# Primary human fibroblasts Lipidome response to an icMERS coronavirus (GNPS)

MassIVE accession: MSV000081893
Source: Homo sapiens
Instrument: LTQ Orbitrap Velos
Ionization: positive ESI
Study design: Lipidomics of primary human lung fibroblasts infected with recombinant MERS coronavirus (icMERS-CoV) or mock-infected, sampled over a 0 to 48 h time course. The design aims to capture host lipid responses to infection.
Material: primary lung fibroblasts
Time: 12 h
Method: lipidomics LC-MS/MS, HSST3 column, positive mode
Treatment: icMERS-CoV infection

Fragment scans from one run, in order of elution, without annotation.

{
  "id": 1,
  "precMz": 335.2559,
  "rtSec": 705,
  "mass_to_charge": [119.0980,149.1161,217.1086,223.0834,233.1802,265.1923,275.1769,277.2197,289.3229,293.2237,299.2837,303.2305,304.0351,317.2200,318.2856],
  "intensity": [5,2,4,3,10,84,3,5,4,2,4,100,3,59,7]
}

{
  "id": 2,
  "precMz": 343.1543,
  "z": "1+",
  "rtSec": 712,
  "mass_to_charge": [149.0996,163.1050,183.1837,205.0558,219.1371,220.0948,221.1459,231.1389,239.1458,240.2425,241.2937,243.1404,245.2783,255.1490,269.1485,283.1195,285.0861,287.0698,297.2392,301.2911,307.1960,308.2908,309.2986,311.1275,313.1000,315.3037,325.1907,326.3225],
  "intensity": [43,8,8,13,12,18,53,8,10,18,9,18,7,12,8,30,34,81,19,9,18,6,7,10,8,10,100,27]
}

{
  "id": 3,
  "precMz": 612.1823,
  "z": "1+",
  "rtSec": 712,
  "mass_to_charge": [149.0443,151.0412,167.0548,184.1684,221.0833,222.0839,223.0793,228.1215,239.0939,240.0946,241.0904,281.0506,282.0522,283.0473,285.0085,286.0086,287.0055,299.0605,300.0611,301.0579,344.9760,346.9732,355.0684,356.0692,357.0663,402.9810,417.0339,420.9915],
  "intensity": [22,5,8,4,26,7,10,5,19,5,10,10,4,9,26,12,21,16,8,15,5,4,66,37,100,12,14,11]
}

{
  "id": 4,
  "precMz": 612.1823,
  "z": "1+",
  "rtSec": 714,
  "mass_to_charge": [221.1157,281.0982,283.1165,310.1933,355.1016,356.0974,357.1112,357.9660,371.1279,372.1735,373.1826,417.2294,552.2412,554.6179,567.4932,577.4079,579.2231,593.6172,594.4380,595.3947,603.6152],
  "intensity": [4,4,5,2,58,35,100,3,3,2,5,3,2,2,3,2,10,4,6,11,4]
}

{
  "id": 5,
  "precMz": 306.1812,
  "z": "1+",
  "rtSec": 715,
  "mass_to_charge": [149.0844,164.0099,178.0925,180.1848,183.9737,185.0327,204.1289,206.1526,208.1754,219.1758,222.1235,223.1582,223.9202,230.1675,232.1635,235.1721,243.1418,246.1134,248.1984,249.2107,250.1994,253.1048,263.2688,264.2348,276.1941,278.3050,288.3290,289.2121],
  "intensity": [4,6,4,4,8,8,6,4,8,10,46,69,7,4,7,4,9,8,7,8,9,5,5,4,8,8,100,57]
}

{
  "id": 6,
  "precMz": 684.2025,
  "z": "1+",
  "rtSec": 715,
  "mass_to_charge": [103.0385,147.0654,149.0443,167.0548,199.1684,207.0315,221.0832,223.0632,225.0421,239.0939,266.9975,281.0507,285.0086,299.0606,324.9867,341.0166,342.9940,355.0684,359.0273,400.9835,418.9931,429.0863],
  "intensity": [6,2,43,14,18,3,35,7,41,22,4,13,33,23,6,50,3,30,100,9,8,6]
}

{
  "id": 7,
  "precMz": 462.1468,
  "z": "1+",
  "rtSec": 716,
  "mass_to_charge": [95.8605,97.1276,99.9818,100.8856,121.1001,123.9295,138.1251,142.9530,165.0301,167.0595,277.1895,297.1261,322.2762,344.7298,353.1863,354.1892,359.0267,378.2744,405.1570,406.1594,444.3159],
  "intensity": [6,4,6,5,6,6,6,5,23,6,14,15,5,6,100,40,14,31,38,18,48]
}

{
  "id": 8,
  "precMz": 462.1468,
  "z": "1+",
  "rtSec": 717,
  "mass_to_charge": [353.2981,377.3099,399.7646,402.2196,403.2082,404.3272,405.2046,406.2243,427.3528,443.4231,444.4432,445.2241,446.2029],
  "intensity": [5,3,2,3,3,2,5,3,7,5,40,100,3]
}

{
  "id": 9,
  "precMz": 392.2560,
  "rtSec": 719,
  "mass_to_charge": [106.8977,111.0379,138.8415,199.0783,231.8031,306.1803,307.1829,308.1854,374.2434,381.9136],
  "intensity": [6,5,5,5,6,20,59,100,32,5]
}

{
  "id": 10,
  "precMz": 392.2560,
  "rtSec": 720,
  "mass_to_charge": [289.2092,290.1974,306.2076,307.1982,308.1990,309.0984,374.2571,374.9031,392.2563],
  "intensity": [4,6,11,34,33,3,100,6,4]
}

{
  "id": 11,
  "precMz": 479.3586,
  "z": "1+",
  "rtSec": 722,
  "mass_to_charge": [263.2357,323.2470,361.3511,363.2747,365.3642,366.3082,367.4342,377.3783,379.3201,392.3227,393.1658,405.3282,419.2451,420.3277,421.2720,433.5239,434.3927,435.3281,443.4174,447.3668,460.7725,461.3925,462.2758,463.3467,471.0581],
  "intensity": [3,2,2,2,2,4,4,3,2,100,3,4,12,3,9,3,3,2,8,7,2,34,16,3,2]
}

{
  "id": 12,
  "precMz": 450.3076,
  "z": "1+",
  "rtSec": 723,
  "mass_to_charge": [123.1274,157.1408,250.1285,294.2880,319.2829,334.3110,342.9177,346.2830,347.3699,348.2881,376.3966,377.3210,378.2947,387.3423,390.3410,391.2749,392.3187,393.1859,394.3469,404.4785,405.3283,409.5006,414.4322,415.3805,418.4078,432.3912,433.3656,441.6808],
  "intensity": [4,3,4,3,3,4,4,3,3,14,5,8,4,4,14,7,100,8,4,6,6,2,3,4,8,57,20,7]
}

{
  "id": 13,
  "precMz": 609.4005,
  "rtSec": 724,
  "mass_to_charge": [227.2334,281.0566,355.1069,371.1869,549.0814,551.5047,577.4147,591.5092,592.6147,601.0681],
  "intensity": [7,5,60,3,5,2,3,3,25,100]
}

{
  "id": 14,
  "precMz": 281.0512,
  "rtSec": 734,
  "mass_to_charge": [123.1070,127.1201,137.0609,145.1276,149.0907,151.1329,155.1957,161.1135,165.1346,169.1149,193.2422,197.1091,203.1805,205.2245,207.0996,221.2072,223.2003,224.2827,225.1266,235.1296,237.0557,239.2901,245.2488,246.1449,249.1635,262.2555,263.2208,264.2635],
  "intensity": [7,2,4,6,4,3,3,5,4,14,3,6,3,2,8,9,7,3,7,9,3,4,27,3,8,6,100,6]
}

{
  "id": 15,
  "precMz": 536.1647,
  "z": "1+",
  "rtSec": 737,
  "mass_to_charge": [147.0652,149.0443,167.0549,221.0834,223.0628,225.0419,239.0939,281.0502,299.0608,326.9646,341.0167,344.9750,355.0685,359.0273,415.0351],
  "intensity": [2,56,18,11,10,4,7,59,100,5,8,25,3,16,37]
}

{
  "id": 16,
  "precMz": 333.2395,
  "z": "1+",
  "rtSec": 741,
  "mass_to_charge": [149.0560,233.1222,251.2054,255.1230,263.2412,273.1779,275.2147,277.2140,287.2045,297.2583,301.1596,303.2109,305.2661,315.2053,316.0717],
  "intensity": [5,100,2,3,2,5,4,2,7,4,3,10,3,59,6]
}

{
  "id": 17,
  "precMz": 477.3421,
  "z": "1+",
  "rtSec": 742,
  "mass_to_charge": [102.0866,105.0822,357.3002,365.3084,376.3943,389.2405,390.3116,391.2211,401.3430,403.2959,417.2706,418.3170,419.3292,421.2708,431.3528,435.0424,441.3309,442.3671,445.3048,449.2054,459.3414,460.2964,468.8277,469.4402],
  "intensity": [6,2,2,6,5,3,100,3,2,3,9,3,4,2,3,2,4,3,11,2,27,16,42,15]
}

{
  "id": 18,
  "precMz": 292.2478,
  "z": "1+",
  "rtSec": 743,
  "mass_to_charge": [83.0186,95.1295,97.1107,113.1175,127.1611,131.1003,135.1721,136.1681,147.1897,161.1555,169.2051,170.1591,171.1614,190.1735,203.2097,207.0062,218.2250,231.2940,232.1788,233.2688,235.2740,236.1621,246.2857,250.2343,257.2538,260.2759,274.2514,275.1547],
  "intensity": [5,8,4,33,3,100,6,4,4,3,30,42,3,2,3,3,3,2,4,4,2,13,4,4,8,3,56,46]
}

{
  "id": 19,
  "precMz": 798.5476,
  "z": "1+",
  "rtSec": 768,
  "mass_to_charge": [90.0629,121.0644,122.0680,131.0700,133.0855,134.0888,135.0896,147.0799,148.0832,149.0955,165.0904,166.0939,167.1056,175.0960,177.1114,178.1150,191.1060,207.9971,209.1158,227.1998,233.1891,234.1924,235.1956,259.2045,260.2078,277.2155,278.2186,279.2218],
  "intensity": [12,20,6,11,100,24,6,14,7,6,16,7,4,5,20,7,4,4,5,11,37,28,10,4,4,42,42,16]
}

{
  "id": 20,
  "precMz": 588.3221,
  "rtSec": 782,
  "mass_to_charge": [133.0644,134.0677,135.0800,136.0833,137.0862,173.0953,174.0989,191.1057,285.1475,286.1510,287.1536,325.1786,326.1821,327.1851,420.2238,421.2266,571.2938],
  "intensity": [7,3,44,25,4,4,3,2,11,17,10,8,18,13,4,6,100]
}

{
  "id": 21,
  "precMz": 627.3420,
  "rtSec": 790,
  "mass_to_charge": [123.0403,139.1058,139.8538,184.1686,186.7997,223.8955,244.1528,253.2880,302.1945,326.2324,385.2673,424.3298,489.3170,545.7440],
  "intensity": [7,6,6,23,6,6,35,6,8,19,14,7,100,7]
}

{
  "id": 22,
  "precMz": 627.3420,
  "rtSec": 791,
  "mass_to_charge": [195.1764,309.0961,326.3508,341.3864,455.3466,467.5092,488.0244,489.3965,497.4989,509.3190,515.5252,524.9193,526.8622,527.6512,533.4844,537.3839,539.3906,540.5556,551.4813,553.5288,567.5002,569.4417,592.5535,609.4080,610.4733,617.9006,618.5759,625.2203],
  "intensity": [7,6,21,45,8,13,11,100,9,11,10,6,12,12,13,10,9,9,14,10,23,42,9,82,28,9,20,8]
}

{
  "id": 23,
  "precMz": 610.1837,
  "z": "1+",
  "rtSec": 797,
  "mass_to_charge": [103.0388,149.0443,167.0549,221.0835,225.0418,239.0940,266.9979,281.0503,285.0088,299.0608,344.9751,355.0687,373.0798,400.9836,415.0350,418.9939,489.0529],
  "intensity": [5,18,5,27,3,19,4,14,35,23,6,100,2,12,9,9,2]
}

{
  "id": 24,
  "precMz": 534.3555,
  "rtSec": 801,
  "mass_to_charge": [227.2299,516.4456,517.4100,525.9889],
  "intensity": [19,3,3,100]
}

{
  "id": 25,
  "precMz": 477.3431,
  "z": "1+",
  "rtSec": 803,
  "mass_to_charge": [102.1275,109.1011,123.0408,123.0800,128.9526,133.0849,140.1424,149.0588,357.1441,421.1160],
  "intensity": [100,2,3,3,3,2,3,2,2,15]
}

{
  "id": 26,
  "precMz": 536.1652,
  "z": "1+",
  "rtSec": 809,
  "mass_to_charge": [133.0855,147.0651,149.0445,167.0549,221.0836,223.0629,225.0420,227.1998,239.0940,281.0504,299.0610,326.9645,341.0170,344.9754,355.0698,359.0276,415.0354],
  "intensity": [2,3,52,16,10,10,5,9,7,57,100,5,7,26,2,16,34]
}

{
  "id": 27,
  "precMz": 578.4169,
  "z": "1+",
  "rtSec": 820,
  "mass_to_charge": [90.0628,95.0854,115.8360,121.0644,133.0856,134.0890,135.0892,147.0788,148.0831,149.0876,159.8040,165.0897,166.0934,177.1113,178.1158,188.2303,191.0632,191.1080,211.2435,233.1896,234.1914,235.1978,277.2160,278.2191,279.2207,349.2693,449.2595,520.0052],
  "intensity": [9,9,5,21,100,31,9,11,9,5,6,25,12,18,9,5,5,6,5,16,15,9,41,38,25,6,9,6]
}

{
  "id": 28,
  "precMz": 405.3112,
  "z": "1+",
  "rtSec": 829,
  "mass_to_charge": [155.0539,169.0948,170.1125,171.0764,279.1277,348.3665,387.3018],
  "intensity": [4,23,100,2,2,2,10]
}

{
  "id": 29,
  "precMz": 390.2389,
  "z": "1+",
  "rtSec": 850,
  "mass_to_charge": [223.0953,306.1779,307.1495,362.2566],
  "intensity": [4,100,19,5]
}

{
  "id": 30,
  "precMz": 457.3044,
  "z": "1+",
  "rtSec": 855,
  "mass_to_charge": [123.1090,286.3270,288.1430,325.3474,339.3127,397.4053,399.3297,400.2982,401.2489,413.3834,425.4408,429.3892,438.5338,439.3535,440.4641],
  "intensity": [2,6,2,3,3,11,100,3,3,2,6,2,2,14,4]
}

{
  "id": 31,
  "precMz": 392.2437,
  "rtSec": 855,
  "mass_to_charge": [290.1805,306.1805,307.1838,308.1858,309.1704,374.2423,392.2441],
  "intensity": [3,12,37,53,2,7,100]
}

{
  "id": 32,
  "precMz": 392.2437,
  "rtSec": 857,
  "mass_to_charge": [223.1177,224.1504,289.2023,290.1808,306.2167,307.2140,308.1957,309.1641,363.3108,364.3402,374.2817],
  "intensity": [2,3,7,12,30,100,73,10,5,4,68]
}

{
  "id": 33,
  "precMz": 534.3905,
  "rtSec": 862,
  "mass_to_charge": [90.0628,91.0633,121.0643,122.0677,133.0854,134.0887,135.0896,147.0798,148.0832,165.0904,166.0938,167.0967,177.1110,178.1151,209.1163,210.1192,211.1203,227.1998,233.1891,234.1923,235.1957,277.2152,278.2185,279.2213,323.2466,404.2339,405.2356,517.3583],
  "intensity": [20,5,46,22,100,38,13,13,10,35,27,9,17,9,11,10,5,9,29,26,17,35,42,40,6,6,11,5]
}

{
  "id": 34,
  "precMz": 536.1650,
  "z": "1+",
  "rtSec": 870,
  "mass_to_charge": [147.0651,149.0444,167.0549,221.0835,223.0628,225.0423,239.0939,281.0504,299.0609,326.9644,341.0171,344.9753,355.0690,359.0276,415.0353],
  "intensity": [3,61,21,11,9,8,8,57,100,6,7,33,3,14,20]
}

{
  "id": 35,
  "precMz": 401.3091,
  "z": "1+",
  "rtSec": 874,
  "mass_to_charge": [98.9836,101.0958,102.0991,102.9483,124.9997,143.0095,144.0131,145.0136,177.8328,199.0722,200.0755,201.0767,289.0663,300.1647,301.1660,311.2950,312.2973,340.2282,345.1732],
  "intensity": [18,32,7,5,7,26,6,15,5,100,78,89,5,16,33,12,5,12,6]
}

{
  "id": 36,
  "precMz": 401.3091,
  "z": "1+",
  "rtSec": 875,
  "mass_to_charge": [199.0540,299.1906,300.1808,301.1862,383.3497,384.3129,384.9528],
  "intensity": [3,6,13,22,8,100,4]
}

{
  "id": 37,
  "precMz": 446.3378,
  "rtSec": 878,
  "mass_to_charge": [90.0630,99.0436,106.8905,121.0644,122.0675,123.0712,133.0854,134.0887,135.0901,147.0797,165.0904,166.0937,167.0961,177.1105,178.1139,209.1167,210.1209,211.1214,233.1899,234.1931,235.1951,273.1602,277.2134,278.2191,279.2218,315.1770,316.1822,317.1841],
  "intensity": [24,7,7,94,57,9,99,50,28,14,67,54,19,8,11,15,26,15,18,27,25,8,16,27,37,8,52,100]
}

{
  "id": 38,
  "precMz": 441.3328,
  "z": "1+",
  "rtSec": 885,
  "mass_to_charge": [195.1387,251.1790,269.2756,283.3552,287.1669,291.2076,293.1567,307.3397,309.2437,319.2248,323.3098,325.1811,365.3572,367.3199,381.3595,383.3761,385.2242,391.8148,395.3217,396.4118,400.2456,405.2510,406.3808,409.2651,411.2719,422.4218,423.2996,424.2595],
  "intensity": [9,6,10,17,7,7,6,6,8,6,6,9,6,12,40,10,7,9,12,13,10,8,9,15,8,8,100,48]
}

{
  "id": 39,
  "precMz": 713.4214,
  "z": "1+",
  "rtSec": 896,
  "mass_to_charge": [159.0517,216.1447,217.2733,242.2098,298.2468,367.3460,416.3047,459.4332,498.7682,499.4272,500.3941,538.4431,581.5000,695.6289,696.5490,704.3298],
  "intensity": [4,77,2,4,65,2,12,3,2,100,5,6,43,6,2,2]
}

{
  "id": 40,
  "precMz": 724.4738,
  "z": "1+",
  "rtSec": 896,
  "mass_to_charge": [103.0388,104.0421,105.0430,121.0644,122.0681,133.0857,147.0646,147.0800,148.0683,165.0904,166.0938,233.1892,234.1923,235.1172,277.2156,278.2187,279.2218],
  "intensity": [100,17,6,6,2,4,9,4,3,6,3,11,9,3,15,13,4]
}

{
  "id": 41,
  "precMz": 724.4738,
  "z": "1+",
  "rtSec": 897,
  "mass_to_charge": [165.0709,175.1037,191.0376,209.1400,233.1596,234.1378,235.0715,236.0788,237.0638,255.1889,277.1974,278.1948,279.1412,280.1260,299.3076,300.2500,304.2757,321.2349,322.2468,323.1996,324.1528,368.2595,412.2767,593.3881,594.3931,595.4230,706.4696,707.5367],
  "intensity": [4,4,7,4,8,5,33,16,4,5,30,28,17,9,5,4,5,16,19,12,7,5,4,7,20,10,100,58]
}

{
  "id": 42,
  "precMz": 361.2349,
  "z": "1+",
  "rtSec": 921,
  "mass_to_charge": [123.0798,179.1256,205.2274,217.1165,221.2478,223.2040,235.2568,239.2783,243.1786,245.2201,247.1956,249.2256,259.1677,263.2321,277.3073,287.1824,291.2613,298.2624,301.3114,303.3279,305.2687,315.2897,325.2639,329.2687,333.3668,343.1946,344.2736,345.3852],
  "intensity": [10,4,5,5,6,5,8,4,6,4,6,8,12,9,4,5,4,13,9,7,10,5,10,8,7,100,19,4]
}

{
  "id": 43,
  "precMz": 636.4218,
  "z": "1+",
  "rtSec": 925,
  "mass_to_charge": [103.0387,104.0420,105.0428,121.0644,122.0678,133.0854,147.0647,147.0798,148.0681,148.0831,165.0905,166.0938,209.1160,233.1889,234.1926,235.1167,235.1955,236.1200,277.2155,278.2186,279.2217,636.4257],
  "intensity": [100,22,9,9,4,4,8,4,3,2,9,5,2,10,9,3,4,3,14,15,10,4]
}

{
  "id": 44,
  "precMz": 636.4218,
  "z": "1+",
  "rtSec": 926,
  "mass_to_charge": [147.0685,165.0657,191.1580,209.0384,210.0970,233.2526,234.1783,235.1221,236.0926,237.1832,255.1881,256.2080,277.2097,278.1899,279.1886,280.1317,281.1573,321.2534,322.3124,323.2762,324.2118,505.3483,506.4134,507.3632,618.6049,619.4955,620.6174,624.7971],
  "intensity": [3,4,5,2,2,4,3,18,13,9,3,3,17,16,18,7,4,8,8,12,3,5,21,31,14,100,3,2]
}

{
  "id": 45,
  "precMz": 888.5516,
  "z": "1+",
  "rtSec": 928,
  "mass_to_charge": [227.1234,235.1286,359.3041,487.3696,531.3803,703.6326,788.9996,856.7351,869.8680,871.0160,871.6514],
  "intensity": [100,4,2,5,4,4,4,2,3,10,41]
}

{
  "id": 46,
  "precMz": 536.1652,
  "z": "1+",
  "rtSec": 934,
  "mass_to_charge": [147.0652,149.0445,167.0551,221.0836,223.0630,225.0424,239.0942,281.0506,299.0611,326.9650,341.0170,344.9755,355.0694,359.0279,415.0355,503.1058],
  "intensity": [2,50,16,10,11,4,7,59,100,4,8,21,3,17,46,3]
}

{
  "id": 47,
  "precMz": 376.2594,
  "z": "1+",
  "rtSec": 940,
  "mass_to_charge": [157.1374,165.0494,209.1517,254.2710,259.2346,260.2549,264.2787,274.3378,275.1902,291.1654,292.2515,293.2488,302.2679,303.1900,313.3688,316.1268,318.2375,319.3306,320.2773,331.3794,332.2084,334.3551,341.3281,344.3108,348.4060,349.7092,358.3403,359.2697],
  "intensity": [5,5,9,5,9,20,5,15,34,23,62,37,12,10,7,16,23,10,6,9,4,6,25,12,4,4,100,72]
}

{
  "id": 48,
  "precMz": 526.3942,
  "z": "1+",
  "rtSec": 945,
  "mass_to_charge": [227.1934,385.3148,508.5163,509.4532,510.1018],
  "intensity": [15,46,11,100,3]
}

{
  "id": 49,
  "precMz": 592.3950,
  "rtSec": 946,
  "mass_to_charge": [147.1174,165.1619,166.1581,191.1405,209.1647,210.0573,211.1262,235.2328,236.2216,237.1197,253.1052,254.1528,255.2839,277.2310,278.2442,279.2224,280.1475,281.2161,321.2616,322.3387,323.2654,324.2374,461.2512,462.3441,463.3017,574.5253,575.4854,581.1653],
  "intensity": [3,6,4,5,7,6,6,16,12,8,3,3,3,13,14,18,8,5,9,12,13,5,8,31,65,20,100,4]
}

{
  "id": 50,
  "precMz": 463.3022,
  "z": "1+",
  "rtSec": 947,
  "mass_to_charge": [349.3722,362.1663,363.3931,370.7134,375.4171,376.3119,403.2608,404.4334,405.3133,406.3092,417.3607,419.2487,421.4287,427.4590,428.3520,431.3742,445.5433,446.3192,454.9952],
  "intensity": [3,3,3,24,3,8,7,4,100,4,4,3,2,3,3,7,56,54,6]
}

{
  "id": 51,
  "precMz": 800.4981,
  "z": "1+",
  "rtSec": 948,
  "mass_to_charge": [227.1644,235.1707,359.2457,487.4378,531.4128,700.9752,701.6002,782.8807,783.5787,791.8644],
  "intensity": [100,2,2,10,5,10,2,9,48,2]
}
